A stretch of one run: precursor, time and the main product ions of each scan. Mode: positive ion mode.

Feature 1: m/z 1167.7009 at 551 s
95.0468	3
341.6936	3
536.3099	3
593.3270	7
595.3425	100
596.3470	49
597.3504	11
607.3362	5
609.3450	5
630.3116	4
693.3720	4
707.3770	7
707.4340	3
708.3884	3

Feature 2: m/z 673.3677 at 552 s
233.1739	3
251.1257	4
277.0645	5
279.1200	5
353.1964	3
379.1295	3
407.2018	46
408.2014	10
409.1980	4
487.1715	8
543.2320	8
617.3036	15
618.3115	3
673.3678	100

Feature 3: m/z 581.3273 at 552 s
95.0478	7
127.0353	7
181.1575	7
185.1209	7
223.0239	9
305.1337	17
395.3741	7
407.2010	8
479.2499	9
479.2768	8
507.2495	15
525.2579	9
579.3511	9
581.3314	100

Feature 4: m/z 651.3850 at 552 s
204.9874	6
207.0066	23
232.9840	9
250.9925	10
260.9780	9
263.0640	7
278.9878	100
279.9967	12
296.9974	17
335.0498	28
337.1026	88
338.1049	16
353.0652	12
409.1221	16

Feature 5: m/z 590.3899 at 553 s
183.0305	13
190.9945	18
209.0077	89
210.0116	13
227.0203	13
237.0031	56
239.0187	29
255.0118	88
257.0277	100
258.0354	22
265.0651	25
339.1426	13
463.2008	12
537.2653	38

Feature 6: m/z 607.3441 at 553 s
85.1039	10
119.0842	7
147.0793	7
171.0307	13
225.0281	9
309.2793	12
421.3624	7
549.2687	11
550.2710	7
551.2778	34
553.2643	13
605.3315	28
605.3910	10
607.3405	100

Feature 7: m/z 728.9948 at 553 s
117.0905	29
157.1213	21
175.1367	21
186.1225	33
233.1731	21
244.1658	37
273.1834	24
389.2494	38
447.2879	24
563.3751	32
621.4110	22
726.4786	39
727.4753	24
728.9965	100

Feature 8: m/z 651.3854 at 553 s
204.9838	4
207.0037	8
232.9859	9
250.9975	7
260.9759	5
278.9903	100
279.9931	8
297.0013	20
335.0543	19
337.1028	59
338.1054	11
353.0620	18
409.1273	5
521.2402	4

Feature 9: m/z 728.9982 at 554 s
117.0917	24
175.1315	32
186.1265	30
215.1463	20
233.1751	24
273.1879	15
291.2158	21
389.2475	33
447.2918	30
505.3341	20
563.3754	15
621.4189	16
726.4916	22
728.9981	100

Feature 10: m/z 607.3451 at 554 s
246.0636	6
265.1663	6
366.1290	7
449.2105	6
479.2334	7
495.2244	7
507.2944	7
549.2640	10
550.2593	9
551.2795	13
552.2790	8
605.3278	34
605.4603	10
607.3447	100

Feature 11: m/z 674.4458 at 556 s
249.0749	19
277.0657	25
279.1191	17
295.0798	32
305.0627	65
306.0710	18
323.0776	99
324.0772	35
333.1292	17
379.1380	100
407.2043	39
435.1997	24
453.2086	19
671.4881	39

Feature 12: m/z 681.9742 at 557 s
117.0890	11
197.0090	5
215.0200	4
271.0794	8
337.1115	13
338.0985	5
365.1372	41
366.1360	9
401.2157	6
479.2013	5
509.3937	4
662.5995	6
679.3994	100
680.4060	50

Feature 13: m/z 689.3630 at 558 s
187.0204	13
197.0056	25
215.0185	18
233.0307	12
395.2056	11
423.1975	15
479.2599	88
480.2622	20
497.2735	40
498.2663	13
633.2946	21
687.4179	20
687.4971	20
689.3674	100

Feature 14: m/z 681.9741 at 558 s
215.0216	21
233.0265	10
279.1842	12
289.0898	14
327.1433	13
337.1030	26
338.1061	9
345.1550	14
365.1348	28
401.2177	22
445.2240	9
662.6068	9
679.4001	100
680.4047	35

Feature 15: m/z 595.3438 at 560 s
89.0620	9
157.1233	6
257.0286	9
303.1906	4
309.2773	11
310.2805	6
429.2936	4
465.2092	10
466.2098	4
483.2140	5
539.2810	19
540.2914	5
593.5117	4
595.3435	100

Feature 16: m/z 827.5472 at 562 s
149.0598	7
149.0938	10
184.0730	7
245.2252	7
262.2502	10
320.2584	8
365.1861	8
367.2270	7
368.1787	7
473.3163	8
806.3288	10
825.5124	8
825.5804	34
827.5510	100

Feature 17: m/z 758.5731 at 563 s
117.0905	16
143.1039	7
145.1008	11
184.0749	100
243.2102	18
244.2131	8
260.2330	28
261.2202	11
300.2888	7
542.4777	7
560.4969	11
561.5156	8
755.4290	12
755.5720	14

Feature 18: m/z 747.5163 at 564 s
99.0464	10
178.1201	10
184.0741	34
223.1369	10
277.2123	9
311.2862	16
315.2894	11
433.2450	9
447.3004	10
545.3580	12
744.5105	10
745.3936	11
745.4913	20
747.5251	100

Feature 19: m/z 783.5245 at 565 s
85.1033	5
133.0866	8
184.0719	100
185.0816	7
281.1693	5
310.2807	5
337.1068	4
585.4173	6
601.5284	7
780.5628	11
781.4255	5
781.5211	5
781.5742	14
783.5247	35

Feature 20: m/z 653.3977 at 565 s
90.0692	11
291.1255	12
311.0779	12
311.2956	33
312.2981	13
337.1065	100
338.1061	22
585.4094	43
586.4203	25
587.4114	13
607.3824	16
608.4108	17
639.4413	10
651.5050	16

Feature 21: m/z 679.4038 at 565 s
184.0797	6
232.0319	6
293.2289	7
301.0702	6
313.2295	7
313.2848	6
321.0571	14
337.1104	21
347.1738	6
365.1354	55
427.3498	6
677.3855	45
677.5101	9
679.4017	100

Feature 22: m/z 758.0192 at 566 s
117.0926	18
184.0733	53
186.1209	19
215.1415	19
233.1711	34
447.2911	21
542.4874	16
560.5064	18
578.5135	15
737.4991	12
754.5264	16
755.4365	21
755.5464	30
758.0170	100

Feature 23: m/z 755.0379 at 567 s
117.0920	44
157.1195	42
175.1313	100
176.1368	30
184.0728	26
215.1413	25
233.1724	80
234.1766	31
291.2172	41
389.2483	31
407.2965	25
447.2876	46
505.3319	46
563.3726	42

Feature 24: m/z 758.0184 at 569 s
117.0900	25
184.0732	43
186.1227	31
233.1746	17
302.2060	14
331.2039	12
389.2502	19
447.2931	19
505.3310	15
560.5068	13
563.3839	14
679.4620	13
755.5367	21
758.0228	100

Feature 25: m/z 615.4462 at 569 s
133.0903	9
134.0998	6
141.0543	5
151.1406	5
179.1088	4
293.2195	5
357.2500	5
397.2327	4
397.3846	8
400.2985	5
446.1210	4
457.4151	5
613.4470	10
615.4446	100

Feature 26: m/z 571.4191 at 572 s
91.0667	4
142.0890	5
196.0627	4
231.0609	4
235.1663	4
265.2505	4
309.2786	4
310.3005	4
378.2131	4
451.3508	3
470.3118	4
568.3952	4
569.4399	11
571.4176	100

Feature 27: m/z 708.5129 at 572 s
157.1248	30
184.0714	73
203.1247	45
261.1632	34
310.2796	28
365.1358	100
705.3853	95
705.5256	35
706.1472	60
706.3799	40
706.4060	41
706.4847	88
706.5269	40
706.8148	56

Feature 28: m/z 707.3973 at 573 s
184.0736	6
295.0101	2
314.0184	2
365.1349	4
533.2778	2
577.2613	6
583.4176	1
595.2696	2
596.2705	2
651.2606	1
651.3351	9
652.3352	3
705.3689	2
707.3953	100

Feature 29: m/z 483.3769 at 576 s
113.0593	6
116.0651	6
121.0634	5
171.1206	5
179.0692	6
210.1145	7
255.2230	5
305.2905	5
337.0951	6
403.1819	5
419.3138	5
436.3138	5
481.3591	38
483.3747	100

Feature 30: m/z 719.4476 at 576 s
221.0069	51
236.9995	62
264.9953	52
310.9995	58
339.0727	50
367.1405	100
423.1953	63
424.2080	50
469.2011	52
497.2775	50
525.2666	68
575.4985	58
667.3261	59
717.5445	49

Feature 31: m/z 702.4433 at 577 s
175.1294	19
184.0675	19
223.0215	26
248.9996	23
267.0137	40
295.0082	99
296.0098	21
313.0164	100
323.0755	27
333.0366	58
369.0792	45
379.1355	18
425.1428	25
702.4410	17

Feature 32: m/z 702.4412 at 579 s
223.0232	19
249.0007	26
267.0121	34
295.0073	100
296.0132	9
297.0220	31
313.0177	66
314.0193	11
315.0331	31
323.0739	15
369.0772	31
370.0832	10
371.0941	10
425.1421	12

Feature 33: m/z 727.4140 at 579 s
147.1185	4
313.0294	3
611.2454	3
668.3380	3
671.3546	8
672.3594	3
723.4899	3
724.4014	14
724.4584	4
725.3971	7
725.4225	8
725.4654	4
725.5242	4
727.4131	100

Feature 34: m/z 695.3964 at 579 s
133.0871	7
189.1119	8
389.2441	7
399.2343	22
419.1996	8
489.3505	7
507.3517	11
521.2732	7
593.3331	16
621.3295	9
635.3857	10
693.3672	11
693.4457	11
695.3982	100

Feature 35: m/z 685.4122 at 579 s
107.0510	10
177.0141	17
223.0213	16
225.0373	18
249.0057	22
251.0138	22
267.0115	44
295.0061	47
297.0228	100
298.0258	13
313.0164	13
315.0362	69
369.0846	16
371.0953	14

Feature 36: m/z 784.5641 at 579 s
117.0908	36
157.1197	26
159.1354	24
175.1326	38
176.1375	20
184.0739	100
186.1228	23
233.1747	38
244.1693	20
291.2140	38
349.2625	27
737.5030	26
780.5562	19
782.5853	26

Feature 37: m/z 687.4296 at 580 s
179.0333	14
225.0356	27
249.0025	12
251.0152	17
267.0136	15
269.0281	14
295.0072	23
297.0251	100
298.0235	12
301.0205	8
315.0328	82
316.0348	9
371.0972	23
685.4726	8

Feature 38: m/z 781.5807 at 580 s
115.0738	24
117.0912	71
157.1210	37
175.1335	97
184.0711	42
186.1226	25
233.1736	100
244.1615	39
273.1851	27
291.2180	52
337.1026	24
407.3003	34
621.4138	33
779.4550	67

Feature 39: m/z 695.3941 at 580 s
399.2388	4
508.3737	6
521.2734	5
565.2570	7
593.3411	9
594.3250	6
621.3185	7
639.3311	7
640.3470	4
679.4791	4
693.3837	4
693.4494	6
693.5219	5
695.3955	100

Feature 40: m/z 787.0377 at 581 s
117.0896	35
175.1323	38
184.0726	100
186.1227	21
244.1654	20
331.2041	27
389.2567	34
505.3373	38
563.3873	29
621.4230	29
737.5042	20
738.5109	22
784.5779	35
787.0383	97

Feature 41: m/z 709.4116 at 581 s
297.0266	2
365.1353	1
577.2599	2
579.2763	4
580.2796	1
607.3460	1
633.3189	1
651.3320	5
652.3333	2
653.3480	8
654.3499	3
655.3575	1
707.3958	36
709.4112	100

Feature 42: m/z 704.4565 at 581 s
223.0229	11
225.0379	16
249.0020	11
267.0119	10
295.0066	16
297.0231	100
298.0273	10
313.0189	18
315.0338	92
316.0373	16
323.0719	9
371.0947	21
427.1567	10
651.3327	11

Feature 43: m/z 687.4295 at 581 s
223.0207	8
225.0371	21
249.0032	9
251.0207	14
269.0258	9
295.0102	9
297.0230	100
298.0211	10
301.0178	8
315.0330	76
316.0391	10
353.0851	7
371.0946	13
427.1569	7

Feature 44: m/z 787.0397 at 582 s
117.0901	20
175.1326	32
184.0708	56
186.1231	44
215.1430	22
233.1740	36
273.1860	24
389.2481	24
447.2935	24
505.3366	30
621.4246	22
784.5639	45
785.0673	24
787.0416	100

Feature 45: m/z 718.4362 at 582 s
237.0001	13
239.0906	25
267.0838	12
295.1536	23
311.0006	18
311.0760	25
323.1478	32
367.1385	31
397.2189	20
423.2001	100
424.2033	22
497.2681	29
498.2753	12
525.2682	20

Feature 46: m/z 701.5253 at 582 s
295.0072	17
297.0221	44
313.0179	36
315.0331	100
353.0853	16
369.0780	29
371.0941	69
425.1432	26
427.1571	64
481.2058	18
483.2194	33
509.2704	12
537.2698	16
613.3541	34

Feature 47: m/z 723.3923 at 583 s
287.0308	2
333.0324	5
337.1048	9
413.2641	3
521.2699	2
593.2539	5
611.2607	7
612.2745	2
667.3292	23
668.3316	8
669.3365	2
720.3976	2
721.4102	5
723.3911	100

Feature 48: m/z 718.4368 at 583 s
237.0002	16
239.0919	22
255.0117	12
264.9961	14
283.0057	13
295.1511	19
311.0734	18
323.1504	28
325.1937	13
367.1389	24
397.2166	13
423.2009	100
424.2029	14
497.2717	16

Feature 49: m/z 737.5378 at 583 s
102.1042	12
117.0884	12
203.1248	14
258.1608	17
319.2018	12
365.1366	84
366.1416	24
413.2636	100
414.2701	21
599.4348	19
734.4157	15
735.4180	28
735.5149	18
737.5372	17

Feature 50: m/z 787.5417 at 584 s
117.0908	59
175.1320	89
184.0737	42
186.1246	92
233.1720	60
389.2520	49
447.2931	63
505.3340	43
563.3774	58
621.4131	54
679.4590	46
784.0528	43
784.5658	44
787.5387	100

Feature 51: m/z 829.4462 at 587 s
99.0795	12
171.1433	7
311.2230	6
365.1336	6
391.0664	7
471.3051	7
484.3820	14
515.3721	8
647.4722	6
755.3771	6
826.5940	12
827.5481	8
827.6009	17
829.4445	100

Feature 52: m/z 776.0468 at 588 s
115.0748	34
117.0908	44
175.1317	72
184.0739	47
233.1748	40
291.2170	31
389.2499	36
447.2949	47
479.1864	44
535.2548	100
581.3394	38
609.3295	73
773.5795	51
773.6202	34

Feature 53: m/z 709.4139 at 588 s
184.0738	3
316.0359	4
337.1086	4
365.1370	13
366.1435	5
437.2193	3
579.2724	5
653.3485	11
654.3508	4
706.4935	4
706.9672	3
707.3900	4
707.4590	7
709.4123	100

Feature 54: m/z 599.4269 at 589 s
109.0648	9
118.0904	9
133.0654	9
140.0654	9
186.1075	9
197.1353	8
238.1456	10
277.1577	11
347.2265	9
358.2921	13
399.3149	11
467.3483	12
597.4705	11
599.4297	100

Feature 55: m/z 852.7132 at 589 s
115.0768	6
215.1403	6
230.1551	6
261.2174	8
277.2075	6
283.2635	100
284.2630	16
309.2776	6
321.2460	7
322.9004	6
423.2321	6
505.3479	7
850.5242	6
852.7133	29

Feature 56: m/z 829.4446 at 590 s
177.1137	13
277.2219	13
309.2645	11
337.0984	10
365.1349	16
407.2086	20
483.3763	45
484.3847	15
699.3254	11
773.3873	17
827.5078	9
827.5772	22
827.6275	12
829.4550	100

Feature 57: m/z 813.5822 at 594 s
101.0968	42
117.0910	64
157.1240	48
175.1319	100
186.1246	61
233.1815	48
273.1885	46
291.2119	56
302.2009	40
389.2467	40
447.2930	47
465.3433	42
505.3379	44
563.3809	43

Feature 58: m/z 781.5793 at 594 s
117.0898	16
157.1210	6
175.1324	21
184.0728	9
215.1453	9
233.1730	11
337.0990	15
389.2480	8
407.3062	7
447.2813	6
447.3176	6
503.3354	6
779.4561	100
781.5774	17

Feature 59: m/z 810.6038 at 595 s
117.0901	74
175.1316	100
186.1228	29
233.1741	82
273.1853	26
283.2625	55
291.2116	27
349.2574	40
407.2963	26
447.2945	23
505.3308	24
563.3754	22
808.6868	59
810.5994	42

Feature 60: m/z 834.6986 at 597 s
309.2787	100
310.2782	22
311.2920	13
337.0972	11
369.0089	22
387.0230	11
397.0773	14
425.0753	16
491.2789	13
491.3732	17
549.4305	13
735.3909	17
736.3959	16
834.6923	37

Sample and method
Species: Homo sapiens
MS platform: maXis
Study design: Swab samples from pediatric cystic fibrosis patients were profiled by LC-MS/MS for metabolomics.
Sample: method: maXis LC-MS/MS; clinical group: pediatric cystic fibrosis
Study: Pediatric CF samples
